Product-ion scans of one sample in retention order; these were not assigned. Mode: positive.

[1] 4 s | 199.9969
138.9622	141
140.9599	267
150.9571	120
152.9529	101
156.9670	262
158.9692	540
168.9663	163
174.9751	642
176.9804	1000
194.9912	197

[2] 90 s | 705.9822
602.0203	240
603.0295	65
622.0303	94
644.0123	1000
645.0124	107
646.0130	43
685.9746	42
705.9858	401

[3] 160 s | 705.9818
602.0216	159
603.0204	43
622.0322	79
644.0121	1000
645.0154	102
705.9847	344

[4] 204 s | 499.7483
104.1077	62
129.1039	91
136.0766	110
141.1040	75
155.1219	67
184.0755	1000
200.1428	224
206.1196	171
228.1371	71
297.1596	65

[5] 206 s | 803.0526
104.1080	92
180.0651	91
184.0753	1000
221.0939	77
281.1155	149
289.1441	108
299.1241	491
300.1284	55
313.1411	68
331.1588	113

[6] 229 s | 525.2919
86.0997	125
110.0727	73
120.0847	119
136.0793	79
156.0796	85
200.1449	57
201.1253	58
213.1295	68
215.1053	51
525.2947	1000

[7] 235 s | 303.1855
107.0884	74
115.0789	98
119.0880	326
121.1035	101
159.1200	1000
161.1346	153
163.1124	71
203.1483	352
220.1036	80
221.1553	105

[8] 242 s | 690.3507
70.0689	65
116.0745	177
213.1271	1000
214.1330	93
311.1090	80
329.1234	159
347.1291	96
424.1930	120
460.2073	65
478.2308	67

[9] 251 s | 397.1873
148.0793	70
176.1097	114
192.1423	138
216.1415	121
234.1537	1000
235.1588	149

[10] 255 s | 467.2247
84.0856	40
110.0744	92
120.0850	41
156.0798	215
347.1132	30
387.0771	30
415.0527	55
423.1640	34
465.2479	39
467.2244	1000

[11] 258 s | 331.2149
107.0502	123
110.0750	52
147.1166	47
173.0642	63
221.0984	53
225.0955	93
249.0946	87
267.1089	157
277.0897	54
331.2151	1000

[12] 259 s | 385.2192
72.0831	47
107.0518	55
121.0678	193
149.0632	389
220.1376	1000
221.1408	134
237.1644	533
238.1674	61
385.2194	43

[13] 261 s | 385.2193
72.0844	54
107.0518	69
121.0675	245
149.0635	368
220.1376	1000
221.1420	155
237.1644	536
238.1681	92
385.2198	44

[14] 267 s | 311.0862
92.0518	231
108.0468	330
154.0644	110
156.0148	386
156.0802	1000
157.0827	65
173.0608	66
218.0272	77
245.1076	88
311.0858	157

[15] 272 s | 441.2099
145.0321	304
177.0582	1000
178.0623	101
265.1609	92

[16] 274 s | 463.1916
131.0849	45
135.1227	46
136.0623	47
180.1043	50
281.1413	50
446.3355	65
447.1559	45
448.1890	49
461.2475	72
463.1916	1000

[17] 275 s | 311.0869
108.0476	51
156.0793	131
206.0883	158
207.0938	64
217.0824	60
235.0938	46
263.0866	1000
264.0892	166
281.0954	65

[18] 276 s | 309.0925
156.0811	67
180.0831	60
205.0802	60
206.0882	156
207.0940	85
235.0890	74
263.0863	1000
264.0907	160
281.0952	102
309.0927	53

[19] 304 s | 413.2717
95.0865	43
206.1214	39
355.2686	38
377.2736	40
411.2542	40
413.2729	1000

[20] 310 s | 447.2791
159.1190	59
413.3121	87
432.2971	116
445.1940	63
445.2825	1000

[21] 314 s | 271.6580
95.0871	180
119.0877	220
197.0620	217
213.0962	231
215.1230	188
224.1287	185
226.0663	443
254.0614	429
269.0858	1000
270.0864	387

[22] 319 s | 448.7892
159.1198	223
355.2676	657
356.2707	174
373.2788	157
411.2262	251
427.2207	211
429.2373	520
445.2338	456
446.2350	161
447.2482	1000

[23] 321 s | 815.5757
335.2418	218
353.2524	978
354.2555	252
355.2676	1000
356.2712	255
371.2630	489
373.2787	809
374.2820	203
389.2743	476
407.2846	143

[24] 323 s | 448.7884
159.1204	120
161.1348	73
355.2686	295
356.2707	74
411.2269	90
429.2375	360
430.2392	117
437.2793	71
445.2326	126
447.2480	1000

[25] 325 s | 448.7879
159.1200	112
355.2667	264
356.2716	78
373.2780	69
411.2273	127
429.2360	437
430.2413	127
445.2310	130
446.2847	69
447.2473	1000

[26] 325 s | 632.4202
337.2546	58
355.2675	378
356.2706	96
373.2791	126
429.2371	117
445.2322	76
447.2472	313
448.2498	86
465.2591	126
632.4203	1000

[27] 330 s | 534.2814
429.2386	166
447.2466	522
448.2514	172
463.2433	208
465.2580	1000
466.2602	280
483.2684	214
484.2702	92
493.2500	104
511.2670	201

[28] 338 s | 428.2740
145.1039	46
147.1191	45
159.1193	56
199.1511	50
213.1668	73
245.1564	65
355.2675	1000
356.2711	257
373.2788	69
411.2251	127

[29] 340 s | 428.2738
145.1039	56
159.1198	62
199.1514	57
213.1673	76
245.1565	61
355.2675	1000
356.2714	279
373.2774	75
393.2148	46
411.2256	125

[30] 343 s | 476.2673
119.0878	93
147.1193	100
245.1578	88
355.2664	1000
356.2694	329
429.2382	165
447.2471	545
448.2544	101
465.2571	929
466.2607	245

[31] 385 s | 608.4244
247.1711	51
357.2814	1000
358.2845	250
429.2336	48
431.2486	194
432.2526	46
447.2441	146
449.2600	404
450.2632	101
467.2706	115

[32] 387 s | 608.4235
357.2810	1000
358.2844	257
413.2368	49
429.2333	53
431.2497	210
432.2523	57
447.2437	144
449.2607	406
450.2644	110
467.2692	124

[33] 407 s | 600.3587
559.3312	88
560.3354	46
575.3297	58
577.3425	1000
578.3477	391
579.3447	69
595.3545	239
596.3602	76

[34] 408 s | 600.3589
559.3335	87
560.3404	59
577.3427	1000
578.3490	354
579.3470	104
595.3531	182
596.3572	89

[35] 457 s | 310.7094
95.0859	118
107.0864	144
109.1021	115
121.1017	166
133.1019	128
135.1174	223
175.1490	118
231.1595	759
240.1642	1000
249.1692	222

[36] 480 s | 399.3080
337.2054	132
399.3093	1000

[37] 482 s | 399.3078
149.1357	62
337.2025	134
399.3069	1000

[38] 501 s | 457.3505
162.0215	52
165.0924	131
205.1203	57
457.3496	1000

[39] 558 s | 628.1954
223.0644	691
225.0439	381
285.0089	468
299.0618	624
300.0620	193
355.0696	1000
356.0709	409
357.0694	191
359.0291	232
371.1009	242

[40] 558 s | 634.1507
223.0637	87
224.0637	65
227.0424	102
287.0095	148
355.0679	86
356.0668	125
357.0695	179
358.0666	168
374.1016	83
634.1527	1000

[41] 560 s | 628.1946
223.0639	469
225.0423	296
281.0537	159
285.0104	373
299.0621	450
355.0702	1000
356.0713	363
357.0667	202
359.0302	170
371.1040	219

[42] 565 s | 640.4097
87.0456	171
283.2667	41
460.8203	41
617.4070	40
640.4113	1000

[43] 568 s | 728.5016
117.0934	79
175.1379	48
186.1258	61
725.4888	109
725.8305	133
726.1650	82
728.4987	1000

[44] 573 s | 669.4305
87.0445	74
311.3042	36
646.4253	59
669.4304	1000

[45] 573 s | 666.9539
87.0443	1000
203.1284	338
646.4380	467
663.4509	249

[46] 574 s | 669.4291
87.0464	157
203.1258	28
646.4401	66
647.4385	39
669.4332	1000

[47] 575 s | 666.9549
87.0448	1000
646.4322	408

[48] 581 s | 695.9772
87.0456	1000
675.4587	302

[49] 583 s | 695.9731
87.0467	1000
145.0910	399
200.1216	461
203.1297	404

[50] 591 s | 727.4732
87.0447	127
203.1242	33
417.2459	32
704.4817	37
704.9639	42
724.8099	29
725.5027	127
725.8254	91
727.4737	1000

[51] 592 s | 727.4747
87.0459	196
175.1343	26
200.1229	39
203.1296	42
704.4822	39
725.4968	200
725.8382	105
727.4756	1000

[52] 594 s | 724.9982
87.0436	1000
117.0926	410
175.1342	300
203.1301	365
704.9669	393
721.4782	293

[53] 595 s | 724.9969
87.0447	1000
203.1289	307
704.9775	275

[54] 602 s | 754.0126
87.0458	1000
145.0859	247
203.1263	252
733.5099	169
733.9806	128

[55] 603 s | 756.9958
87.0439	174
203.1285	87
754.5027	34
756.9933	1000

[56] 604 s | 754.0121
87.0456	1000
117.0920	409
145.0860	244
203.1254	251
261.1704	260
733.9948	273

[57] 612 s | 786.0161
87.0458	201
145.0882	35
203.1277	55
261.1696	50
417.2480	33
762.5085	25
763.0081	24
786.0150	1000

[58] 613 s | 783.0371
87.0454	1000
145.0851	171
203.1286	151
319.2148	160
337.8242	141
707.4517	118
762.5224	140
781.1762	154

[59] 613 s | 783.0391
87.0449	1000
117.0927	173
203.1298	485
229.1492	173
261.1684	159
357.0681	167
359.2065	148
763.0135	153
781.1893	499

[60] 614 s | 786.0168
87.0453	71
203.1281	34
229.1413	40
341.1977	27
417.2480	43
763.0191	29
782.1947	43
783.1898	96
784.1861	41
786.0170	1000

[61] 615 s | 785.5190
87.0449	144
203.1248	38
226.9559	30
762.5038	37
763.0003	30
782.1871	114
783.1880	103
785.5146	1000

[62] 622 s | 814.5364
87.0448	125
115.0775	27
200.1212	28
203.1311	32
417.2557	22
475.2940	23
791.5432	23
812.5605	22
814.5375	1000

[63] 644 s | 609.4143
158.9651	79
362.8193	61
609.4127	1000

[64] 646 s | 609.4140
90.9782	125
157.1049	49
313.1982	56
447.2939	58
467.3154	54
563.3863	64
609.4146	1000

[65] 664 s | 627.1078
90.9777	757
117.0915	336
158.9651	1000
216.9227	683
218.9220	320
226.9527	776
467.3114	298
467.8154	303
505.3303	339
624.0319	524

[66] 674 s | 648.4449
90.9770	49
158.9662	107
226.9513	155
243.9437	55
389.2477	48
447.2898	84
563.3752	57
646.4274	61
646.9409	57
648.4436	1000

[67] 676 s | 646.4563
158.9616	838
215.1449	514
226.9524	778
342.2160	524
389.2563	600
409.2688	708
447.2952	1000
505.3413	768
525.3579	687
621.4228	535

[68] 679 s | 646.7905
117.0902	444
157.0983	448
158.9652	1000
226.9546	705
389.2460	603
438.7839	533
447.2921	641
467.3108	575
525.3510	470
621.4161	613

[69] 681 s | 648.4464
158.9635	49
226.9529	66
313.2008	37
380.2511	59
389.2527	37
447.2922	67
467.3124	39
496.3338	38
621.4213	39
648.4437	1000

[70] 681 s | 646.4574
117.0929	517
158.9625	699
226.9497	733
389.2502	719
438.2879	856
447.2952	575
467.3090	490
496.3325	753
505.3344	1000
621.4277	479

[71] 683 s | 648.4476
158.9651	28
226.9525	66
438.3010	29
447.2901	34
505.3348	44
563.3766	51
621.4212	50
646.4323	39
646.9290	32
648.4450	1000

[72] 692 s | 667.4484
87.0453	41
90.9782	85
117.0918	52
158.9635	219
226.9526	312
380.2461	52
438.2825	30
467.3065	39
505.3384	34
667.4504	1000

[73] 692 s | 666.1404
87.0450	143
90.9780	316
158.9650	756
226.9520	1000
294.9407	236
389.2586	145
447.2937	210
496.3278	140
563.3801	161
663.4272	253

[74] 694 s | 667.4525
87.0449	42
90.9770	86
117.0916	27
158.9651	186
226.9521	266
447.2910	45
505.3379	30
563.3833	37
621.4198	28
667.4565	1000

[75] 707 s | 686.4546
87.0443	73
90.9780	74
158.9661	61
226.9528	242
667.4493	109
667.7873	78
668.1375	61
670.7822	67
683.4452	76
686.4555	1000

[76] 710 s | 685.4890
87.0450	658
90.9789	314
133.0889	221
158.9635	339
216.9265	221
226.9535	1000
243.9437	291
438.2944	285
671.1213	303
679.4621	303

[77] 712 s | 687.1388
87.0445	45
158.9673	80
226.9528	50
409.2713	75
438.2898	50
467.3072	57
505.3466	48
563.3792	66
685.4409	70
687.1399	1000

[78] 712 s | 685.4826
87.0459	673
90.9771	312
158.9645	679
226.9516	1000
233.1753	318
243.9469	501
438.2846	442
447.2950	305
467.3097	408
671.4470	411

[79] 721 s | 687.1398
158.9640	27
226.9531	34
380.2511	43
409.2708	34
438.2910	36
447.2915	40
467.3107	44
496.3274	38
679.4620	35
687.1385	1000

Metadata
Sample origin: Mus musculus
Acquired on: maXis
Preparation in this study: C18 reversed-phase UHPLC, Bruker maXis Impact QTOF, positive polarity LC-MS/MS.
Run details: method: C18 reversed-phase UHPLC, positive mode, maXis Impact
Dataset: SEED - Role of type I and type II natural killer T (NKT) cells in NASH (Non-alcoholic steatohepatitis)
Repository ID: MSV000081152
